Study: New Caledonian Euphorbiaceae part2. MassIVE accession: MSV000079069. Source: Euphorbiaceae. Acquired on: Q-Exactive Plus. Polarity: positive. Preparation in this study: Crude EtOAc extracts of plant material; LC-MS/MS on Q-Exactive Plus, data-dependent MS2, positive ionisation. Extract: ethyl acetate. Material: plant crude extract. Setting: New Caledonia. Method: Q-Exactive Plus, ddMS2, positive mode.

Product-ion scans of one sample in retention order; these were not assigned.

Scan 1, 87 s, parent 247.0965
[69.0341]=10.8  [95.0496]=17.7
[105.0704]=14.3  [117.0699]=9.4
[119.0860]=8.5  [123.0442]=16.2
[131.0856]=12.7  [133.0650]=7.3
[133.1015]=10.8  [142.0779]=7.7
[143.0863]=8.9  [145.0648]=10.2
[145.1012]=67.2  [149.0960]=8.2
[155.0856]=13.3  [157.1012]=9.9
[158.0726]=13.5  [159.0805]=22.1
[161.0961]=33.0  [168.9172]=10.7
[173.0961]=75.2  [174.1005]=7.4
[175.1117]=8.2  [177.0548]=15.2
[183.0801]=9.6  [186.9276]=14.3
[187.0746]=9.7  [189.0910]=7.6
[191.1067]=29.5  [201.0911]=55.4
[203.1066]=7.2  [205.0498]=8.0
[219.1016]=100.0  [220.1047]=8.8
[229.0859]=20.5  [247.0963]=46.4

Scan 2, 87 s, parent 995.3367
[201.0370]=100.0  [213.0512]=3.4
[215.1039]=3.7  [287.1258]=7.4
[331.1151]=54.4  [509.1636]=48.1
[510.1656]=3.7

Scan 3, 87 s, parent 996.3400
[201.0369]=100.0  [202.0406]=7.2
[213.0522]=2.7  [287.1255]=7.1
[331.1151]=51.2  [332.1182]=14.9
[349.0703]=2.8  [509.1638]=36.0
[510.1649]=15.0

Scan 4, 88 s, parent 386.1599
[65.0686]=3.1  [70.0657]=100.0
[123.0442]=9.9  [147.0439]=5.3
[165.0547]=9.6  [177.0545]=40.3
[207.0655]=2.0  [329.1017]=11.7

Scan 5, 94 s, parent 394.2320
[105.9908]=0.7  [266.1836]=26.4
[267.1873]=1.0  [274.9119]=1.1
[361.7534]=0.7  [376.2155]=0.9
[394.2314]=100.0

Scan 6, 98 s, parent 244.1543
[85.0653]=77.3  [113.0599]=44.2
[114.0915]=100.0  [115.0950]=3.0
[132.1019]=16.1  [166.9954]=2.7
[185.0060]=2.7

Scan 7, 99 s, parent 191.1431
[55.0550]=4.1  [61.0113]=2.1
[67.0550]=2.5  [69.0341]=11.5
[69.0705]=10.3  [81.0704]=9.3
[83.0497]=8.0  [83.0861]=3.7
[93.0703]=8.0  [95.0496]=9.7
[95.0859]=15.1  [97.0652]=5.6
[105.0702]=5.2  [107.0495]=2.5
[107.0859]=34.8  [109.0650]=6.3
[109.1013]=3.2  [119.0857]=4.7
[121.0651]=14.1  [121.1014]=24.7
[123.0808]=4.4  [131.0856]=10.9
[133.1013]=12.1  [135.0806]=15.3
[135.1168]=8.0  [145.1012]=6.0
[147.1169]=15.2  [148.0882]=3.1
[149.0962]=72.8  [149.1324]=14.8
[150.0992]=3.7  [158.1090]=4.7
[163.1482]=10.5  [173.1325]=27.3
[174.1364]=2.2  [191.1431]=100.0

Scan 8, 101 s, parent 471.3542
[69.0705]=2.0  [96.0813]=24.9
[113.1075]=7.8  [114.0916]=100.0
[115.0951]=4.1  [132.1021]=15.2
[209.1650]=43.3  [210.1495]=3.1
[210.1686]=4.2  [226.1914]=10.8
[227.1755]=55.4  [228.1595]=80.5
[229.1633]=6.1  [245.1859]=52.9
[322.2489]=24.0  [323.2530]=4.1
[340.2600]=25.3  [341.2427]=36.7
[342.2463]=5.6  [358.2700]=47.8
[359.2740]=4.9  [435.3336]=4.9
[453.3437]=36.2  [454.3318]=10.2
[471.3547]=46.0

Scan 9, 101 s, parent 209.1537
[55.0550]=15.0  [69.0342]=19.2
[69.0705]=12.1  [71.0496]=6.0
[81.0704]=7.9  [83.0497]=20.3
[83.0860]=9.4  [85.0654]=4.0
[93.0706]=13.8  [95.0859]=17.1
[97.1017]=18.5  [99.0809]=17.9
[107.0859]=43.1  [109.0652]=7.3
[109.1014]=17.5  [111.0806]=6.3
[113.0600]=12.9  [121.1013]=34.0
[123.1169]=8.7  [125.0963]=100.0
[126.0998]=5.6  [131.0862]=3.5
[133.1013]=14.1  [135.0806]=18.8
[135.1172]=8.8  [139.1118]=6.0
[147.1168]=8.0  [149.0962]=85.5
[149.1325]=28.7  [151.1118]=60.3
[153.0913]=26.1  [163.1482]=28.3
[165.1277]=9.1  [173.1323]=11.8
[191.1430]=35.2  [209.1537]=50.1

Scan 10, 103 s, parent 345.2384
[55.0548]=2.7  [65.0045]=4.8
[69.0705]=3.1  [96.0810]=6.6
[101.0601]=3.7  [114.0915]=100.0
[115.0757]=3.1  [115.0947]=2.8
[132.1019]=16.0  [137.0596]=2.5
[214.1440]=2.9  [227.1751]=9.6
[228.1592]=57.6  [229.1626]=2.6
[245.1858]=15.1  [327.2272]=20.3

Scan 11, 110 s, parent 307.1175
[69.0340]=19.8  [95.0494]=21.6
[105.0700]=12.4  [109.0648]=13.3
[121.0648]=9.5  [123.0441]=28.1
[125.0597]=18.5  [131.0850]=9.7
[135.0439]=9.6  [137.0597]=21.0
[142.0776]=20.1  [145.1011]=38.8
[151.0386]=19.9  [155.0855]=20.2
[157.1010]=32.7  [158.0725]=10.3
[159.0801]=25.5  [161.0596]=12.1
[161.0965]=13.1  [165.0548]=31.7
[167.0700]=9.0  [173.0959]=56.4
[175.0752]=10.6  [175.1116]=12.0
[183.0806]=33.4  [185.0958]=34.4
[187.0754]=17.9  [187.1113]=13.8
[201.0907]=68.2  [211.0754]=21.9
[215.1067]=41.7  [217.1221]=9.4
[229.0858]=100.0  [233.1168]=9.6
[247.0959]=9.7  [261.1114]=25.6

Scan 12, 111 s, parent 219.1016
[61.0112]=6.5  [105.0701]=7.6
[119.0856]=2.4  [129.0698]=15.7
[131.0855]=33.6  [133.1015]=2.4
[134.9563]=10.5  [141.0699]=16.6
[145.1011]=20.2  [150.9512]=8.7
[152.9668]=5.4  [157.0109]=13.5
[157.0648]=16.3  [158.0136]=2.3
[158.0723]=9.9  [158.9958]=3.5
[159.0067]=27.9  [159.0804]=34.6
[161.0961]=6.8  [163.0751]=2.4
[163.1118]=4.5  [169.0645]=16.8
[170.0715]=5.2  [173.0962]=15.8
[174.0673]=40.5  [175.0748]=11.9
[175.1114]=4.3  [177.0069]=2.4
[186.0670]=11.7  [187.0744]=4.1
[189.0908]=100.0  [190.0945]=6.4
[191.1062]=13.3  [192.9624]=12.0
[201.0908]=49.1  [219.1014]=47.1

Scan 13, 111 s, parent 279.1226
[61.0113]=25.1  [95.0493]=9.2
[97.0654]=8.0  [105.0703]=38.1
[107.0857]=23.5  [109.0648]=9.5
[117.0701]=8.8  [121.0653]=11.7
[123.0442]=25.0  [131.0856]=25.1
[133.0648]=21.6  [133.1017]=12.0
[135.0804]=48.5  [143.0850]=9.6
[145.0651]=11.3  [145.1011]=91.3
[147.0804]=9.5  [149.0233]=100.0
[149.0959]=11.8  [155.0854]=23.1
[159.0808]=31.3  [161.0598]=11.7
[161.0963]=9.8  [163.0755]=35.8
[163.1119]=9.0  [165.0911]=9.0
[173.0959]=79.6  [175.0752]=9.6
[183.0803]=22.6  [191.0704]=11.1
[191.1069]=9.6  [201.0913]=42.9
[219.0571]=9.1  [219.1017]=23.4
[233.1172]=9.7  [279.1198]=8.1

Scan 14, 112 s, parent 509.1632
[70.9336]=2.0  [347.1098]=73.1
[348.1139]=4.7  [451.2128]=2.3
[491.3209]=8.0  [509.1628]=100.0

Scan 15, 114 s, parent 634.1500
[203.0524]=4.6  [259.0786]=11.0
[308.0300]=18.2  [309.0326]=3.8
[347.0945]=100.0  [348.0976]=16.6
[479.7708]=2.0  [541.1064]=2.2
[582.5691]=2.3  [634.1417]=7.8

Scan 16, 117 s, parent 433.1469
[63.0550]=4.5  [110.1491]=4.4
[124.8452]=4.2  [189.0532]=4.2
[191.0313]=5.7  [204.1449]=4.1
[206.0547]=100.0  [279.0808]=4.7
[389.1595]=8.4  [433.1462]=93.1

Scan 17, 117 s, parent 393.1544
[69.0341]=100.0  [79.0547]=25.0
[99.0444]=88.6  [109.0652]=21.7
[111.0445]=28.4  [131.0860]=25.7
[143.0703]=20.1  [147.0806]=30.8
[149.0233]=50.4  [157.1013]=24.3
[159.0807]=49.2  [167.0701]=27.2
[171.0807]=20.8  [173.0966]=26.7
[175.0762]=25.3  [185.0960]=40.7
[187.0754]=35.0  [189.0907]=21.2
[191.0703]=24.0  [201.0907]=32.2
[203.1067]=21.6  [213.0918]=34.0
[213.1274]=21.9  [215.0702]=23.5
[217.0858]=31.3  [223.1130]=24.7
[225.1271]=30.3  [227.1068]=22.6
[229.0863]=32.5  [233.0798]=44.9
[241.1223]=41.5  [251.1067]=44.8
[253.1227]=37.7  [269.1180]=43.7
[279.1016]=20.5  [297.1119]=38.2

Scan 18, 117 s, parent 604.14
[155.0315]=2.2  [185.0417]=4.2
[229.0683]=11.8  [308.0289]=15.9
[309.0347]=10.9  [317.0842]=100.0
[318.0876]=20.9  [471.0876]=2.3
[604.1356]=11.3

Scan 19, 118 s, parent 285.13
[79.0215]=15.8  [176.8760]=12.0
[224.9262]=42.1  [225.0907]=19.6
[253.0856]=15.4  [285.1332]=100.0

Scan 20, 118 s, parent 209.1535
[55.0549]=17.3  [64.0902]=12.5
[69.0342]=17.1  [69.0705]=16.3
[81.0704]=11.5  [83.0496]=21.0
[83.0861]=11.3  [93.0704]=19.7
[95.0858]=26.3  [97.1016]=20.2
[99.0807]=21.3  [107.0858]=51.9
[109.0651]=10.5  [109.1016]=16.4
[111.0805]=11.6  [121.1014]=38.6
[123.1170]=11.1  [125.0599]=11.2
[125.0962]=100.0  [133.1011]=14.7
[135.0808]=20.3  [137.0959]=10.4
[149.0598]=10.7  [149.0960]=86.2
[149.1325]=26.8  [151.0387]=26.3
[151.1117]=56.5  [153.0908]=27.6
[163.1479]=23.3  [165.1275]=20.4
[173.1329]=17.8  [185.9276]=16.9
[185.9642]=12.5  [191.1429]=33.4
[203.9384]=46.2  [209.1535]=60.1

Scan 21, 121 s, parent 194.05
[61.0113]=2.3  [88.9528]=3.2
[116.9295]=3.2  [133.0285]=96.8
[134.0318]=13.7  [135.0438]=5.7
[137.0597]=17.7  [149.0597]=12.4
[157.0107]=3.7  [161.0233]=3.1
[165.0547]=18.8  [166.0577]=3.9
[166.9951]=9.8  [178.0260]=44.2
[179.0295]=6.5  [185.0057]=9.2
[188.9243]=4.5  [194.0529]=100.0

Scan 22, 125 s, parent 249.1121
[128.0622]=5.5  [129.0699]=20.4
[131.0855]=34.5  [133.0648]=4.4
[141.0698]=6.3  [143.0855]=8.4
[144.0571]=6.7  [145.0648]=6.9
[153.0696]=3.9  [157.0647]=17.1
[159.0803]=72.2  [160.0836]=4.5
[161.0959]=20.6  [169.0760]=6.7
[170.0721]=7.1  [171.0802]=17.1
[173.0597]=7.5  [174.0673]=3.5
[175.0752]=4.5  [187.0752]=49.9
[188.0800]=5.6  [189.0908]=26.1
[198.0674]=5.9  [199.0751]=9.4
[203.0700]=5.2  [204.0779]=33.3
[205.0849]=5.9  [206.0933]=3.7
[216.0777]=12.9  [217.0852]=3.8
[218.0935]=4.2  [219.1012]=5.0
[221.1170]=6.3  [231.1013]=20.4
[234.0884]=3.7  [249.1118]=100.0

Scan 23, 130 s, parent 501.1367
[63.9183]=24.2  [123.0441]=2.9
[177.0163]=7.1  [192.0391]=100.0
[193.0458]=16.4  [331.0792]=9.6
[341.9838]=2.3  [356.9904]=2.2
[357.9806]=2.5  [358.9846]=24.3
[359.9922]=2.1  [371.9563]=18.6
[375.9875]=27.9  [376.9959]=5.9
[399.9872]=23.4  [411.9854]=5.3
[426.0047]=2.6  [470.1187]=5.2
[471.1231]=2.2  [501.1372]=20.3

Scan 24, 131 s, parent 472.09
[51.0568]=4.6  [87.9512]=4.8
[96.0811]=4.3  [114.0918]=58.6
[115.0947]=19.0  [185.0426]=23.1
[228.1592]=8.3  [229.1623]=9.6
[245.1862]=8.0  [308.0290]=100.0
[309.0345]=54.8  [310.0400]=5.6
[347.0353]=30.4  [349.8092]=5.2
[363.3289]=5.4  [371.0328]=32.3
[383.0350]=6.2  [397.0494]=30.3
[409.0505]=5.6  [425.0437]=7.4
[447.4070]=5.3  [472.0926]=7.3

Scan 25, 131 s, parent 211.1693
[55.0550]=6.7  [57.0705]=2.9
[67.0549]=7.7  [69.0341]=7.0
[69.0705]=16.1  [71.0497]=3.7
[81.0704]=15.6  [83.0496]=11.1
[83.0861]=10.9  [85.0653]=4.0
[93.0703]=7.9  [95.0859]=34.5
[97.1015]=2.9  [99.0806]=4.0
[105.0703]=4.4  [107.0858]=18.9
[109.0651]=12.6  [109.1014]=100.0
[110.1048]=6.0  [111.0809]=3.9
[119.0857]=18.7  [121.1014]=10.6
[123.0804]=12.9  [123.1169]=11.7
[133.1013]=20.0  [135.1169]=74.7
[136.1202]=7.3  [137.0961]=18.3
[139.1118]=2.4  [149.1324]=7.1
[151.1118]=10.1  [151.1481]=13.5
[153.1273]=4.4  [165.1635]=2.4
[175.1480]=14.6  [193.1585]=10.8

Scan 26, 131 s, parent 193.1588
[55.0549]=14.6  [57.0705]=4.7
[67.0549]=7.6  [69.0341]=11.4
[69.0705]=14.5  [71.0496]=4.6
[81.0704]=19.9  [83.0497]=22.4
[83.0860]=13.7  [85.0655]=5.3
[91.0546]=3.6  [93.0703]=12.0
[95.0859]=44.0  [97.0651]=3.6
[105.0701]=11.2  [107.0858]=32.7
[109.0650]=13.1  [109.1014]=71.1
[111.0807]=8.5  [119.0857]=45.4
[121.1013]=26.6  [123.0806]=33.7
[123.1166]=9.0  [133.1012]=36.2
[135.1168]=100.0  [136.1204]=5.9
[137.0960]=32.0  [138.1034]=4.5
[147.1163]=6.2  [149.1324]=17.6
[151.1115]=12.0  [151.1478]=10.6
[165.1637]=3.9  [175.1481]=45.3
[176.1515]=3.7  [193.1586]=75.4

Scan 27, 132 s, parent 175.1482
[55.0549]=3.4  [60.0450]=2.5
[69.0705]=9.9  [81.0704]=7.6
[83.0860]=2.7  [84.0450]=1.8
[91.0545]=2.6  [93.0702]=2.5
[95.0859]=4.3  [97.0291]=3.7
[105.0702]=14.7  [106.9922]=2.5
[107.0859]=5.9  [114.0554]=2.3
[119.0857]=57.5  [120.0890]=2.8
[125.0028]=2.4  [133.1012]=68.4
[134.1046]=2.7  [134.9559]=3.2
[147.1167]=10.9  [160.1245]=2.3
[175.1481]=100.0

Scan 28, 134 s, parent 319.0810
[119.0492]=3.5  [123.0441]=17.3
[147.0439]=25.0  [165.0545]=6.9
[167.0338]=100.0  [168.0372]=3.6
[179.0332]=2.8  [197.0441]=2.4

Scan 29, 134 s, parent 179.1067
[59.0498]=1.7  [61.0114]=5.4
[72.9377]=2.1  [79.0217]=3.5
[81.0704]=2.2  [90.9481]=1.6
[91.0547]=4.8  [93.0703]=11.8
[95.0495]=2.6  [95.0859]=1.5
[105.0702]=8.9  [107.0858]=29.4
[109.0650]=1.9  [109.1013]=2.3
[113.9642]=2.1  [119.0494]=3.6
[119.0858]=4.6  [121.0650]=4.9
[123.0443]=2.2  [123.1169]=2.5
[133.1012]=55.9  [134.1044]=2.4
[134.9562]=23.4  [135.1170]=3.0
[137.0597]=2.3  [137.0961]=2.1
[150.9511]=15.1  [151.1119]=3.9
[152.9666]=6.3  [155.9745]=1.8
[157.0109]=6.8  [161.0961]=25.3
[162.0995]=1.5  [168.9611]=2.5
[174.9850]=6.8  [179.1066]=100.0

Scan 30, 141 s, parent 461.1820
[114.0916]=12.6  [189.0518]=4.5
[219.0623]=11.8  [234.0860]=100.0
[235.0898]=7.6  [461.1799]=5.0

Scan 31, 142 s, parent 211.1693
[55.0549]=5.4  [57.0705]=2.9
[67.0548]=7.4  [69.0341]=6.5
[69.0704]=15.7  [71.0496]=3.9
[81.0704]=15.6  [83.0496]=11.4
[83.0860]=9.6  [85.0652]=4.5
[93.0702]=7.6  [95.0858]=33.7
[97.1014]=3.4  [99.0807]=5.3
[105.0702]=4.3  [107.0857]=19.9
[109.0651]=12.8  [109.1014]=100.0
[110.1047]=5.3  [111.0805]=3.8
[119.0856]=21.7  [121.1013]=11.7
[123.0805]=14.2  [123.1168]=11.5
[133.1011]=18.8  [135.1168]=75.6
[136.1199]=4.8  [137.0960]=17.7
[149.1324]=6.3  [151.1116]=10.0
[151.1480]=15.2  [153.1271]=3.7
[165.1635]=3.0  [175.1480]=15.7
[179.0701]=6.2  [193.1586]=12.1

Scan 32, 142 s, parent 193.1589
[55.0550]=11.2  [57.0705]=4.3
[67.0549]=6.9  [69.0341]=11.6
[69.0705]=15.6  [71.0497]=3.2
[81.0704]=22.5  [83.0497]=21.5
[83.0861]=12.5  [85.0655]=5.6
[93.0703]=13.7  [95.0860]=44.0
[97.0651]=4.4  [97.1013]=2.8
[99.0808]=3.1  [105.0702]=11.4
[107.0859]=30.5  [109.0651]=16.7
[109.1015]=72.2  [111.0807]=9.4
[119.0858]=46.7  [121.1013]=30.6
[123.0806]=29.2  [123.1171]=9.0
[133.1013]=32.8  [135.1169]=100.0
[136.1207]=6.3  [137.0961]=31.9
[138.1044]=5.1  [147.1169]=3.8
[149.1327]=19.0  [151.1120]=12.9
[151.1482]=11.3  [165.1639]=3.7
[175.1482]=43.8  [193.1588]=76.1

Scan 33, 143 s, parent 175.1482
[55.0550]=2.6  [69.0705]=10.9
[81.0704]=8.6  [83.0860]=1.9
[91.0547]=2.0  [93.0702]=1.9
[95.0859]=5.0  [105.0703]=12.1
[107.0859]=4.3  [119.0858]=57.7
[120.0891]=1.8  [121.1011]=1.7
[132.9585]=2.4  [133.1013]=60.0
[134.1043]=3.2  [147.1168]=7.2
[160.1247]=2.7  [173.1325]=1.5
[175.1482]=100.0

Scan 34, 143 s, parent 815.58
[434.1305]=0.6  [608.9272]=0.7
[815.5804]=100.0

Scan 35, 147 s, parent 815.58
[74.9418]=0.7  [93.8624]=0.7
[98.0599]=0.7  [815.5801]=100.0

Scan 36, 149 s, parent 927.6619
[927.6616]=100.0

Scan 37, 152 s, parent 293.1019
[79.0548]=7.9  [81.0704]=13.5
[83.0496]=6.3  [95.0494]=10.2
[97.0287]=8.0  [107.0494]=33.5
[109.0651]=35.0  [111.0442]=20.7
[121.0648]=5.1  [127.0754]=13.4
[131.0856]=5.8  [133.0650]=4.7
[135.0806]=6.3  [137.0596]=36.5
[139.0389]=100.0  [140.0458]=5.1
[141.0544]=7.5  [145.0647]=4.8
[145.1012]=25.8  [147.0804]=5.5
[155.0853]=6.2  [157.1013]=4.7
[158.0725]=5.2  [159.0804]=24.6
[161.0595]=5.1  [173.0960]=43.0
[175.0752]=4.6  [183.0806]=7.5
[191.1072]=4.4  [201.0909]=63.5
[202.0942]=6.1  [203.0709]=4.6
[211.0756]=6.9  [229.0858]=16.3
[247.0956]=19.0  [275.0921]=7.4

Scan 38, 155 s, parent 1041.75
[1040.7457]=87.4  [1041.7482]=100.0

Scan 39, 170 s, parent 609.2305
[51.0398]=3.8  [114.0916]=7.6
[243.8885]=4.6  [367.1136]=5.5
[379.1124]=8.1  [381.1310]=5.8
[382.1379]=26.9  [383.1440]=5.3
[394.1371]=26.4  [395.1459]=5.9
[397.1239]=31.3  [411.1411]=5.5
[412.1488]=100.0  [413.1507]=7.6
[457.4721]=5.4  [580.3685]=6.1
[609.2300]=23.5

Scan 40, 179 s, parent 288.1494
[94.0654]=8.9  [195.0914]=100.0
[196.0949]=10.1  [288.1490]=55.3
